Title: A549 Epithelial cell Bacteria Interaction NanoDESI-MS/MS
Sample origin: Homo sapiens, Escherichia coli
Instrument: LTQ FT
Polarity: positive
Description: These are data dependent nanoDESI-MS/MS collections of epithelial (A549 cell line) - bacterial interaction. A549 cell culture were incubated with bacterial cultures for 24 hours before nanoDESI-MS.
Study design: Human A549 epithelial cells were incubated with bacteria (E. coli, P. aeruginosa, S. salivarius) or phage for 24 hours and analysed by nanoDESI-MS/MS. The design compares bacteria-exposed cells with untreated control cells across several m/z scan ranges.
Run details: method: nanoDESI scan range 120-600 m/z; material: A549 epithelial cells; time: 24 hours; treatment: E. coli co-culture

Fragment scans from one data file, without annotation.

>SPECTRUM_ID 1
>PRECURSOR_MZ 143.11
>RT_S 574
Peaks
    82.72/9
    96.86/6
    101.76/100
    119.77/61
    124.83/40
    125.86/5
END

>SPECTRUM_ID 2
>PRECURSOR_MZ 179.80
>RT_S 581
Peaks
    94.92/34
    108.94/38
    122.86/49
    136.86/81
    137.92/39
    138.84/51
    156.75/100
    160.90/89
    161.94/25
    163.01/31
END

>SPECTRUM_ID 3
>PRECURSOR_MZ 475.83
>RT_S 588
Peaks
    356.93/13
    358.87/18
    360.26/15
    415.11/16
    416.88/32
    418.00/13
    418.95/13
    438.90/28
    457.24/100
    458.33/40
END

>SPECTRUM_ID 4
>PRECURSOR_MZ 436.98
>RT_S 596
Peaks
    210.11/31
    250.13/28
    324.21/28
    376.29/48
    390.28/41
    391.26/27
    400.16/46
    418.16/62
    419.21/100
    420.29/27
END

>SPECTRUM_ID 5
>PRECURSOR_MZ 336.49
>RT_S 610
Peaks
    218.97/6
    226.18/5
    240.22/5
    252.16/5
    301.15/37
    302.26/8
    317.23/9
    318.19/15
    319.17/100
    320.16/18
END
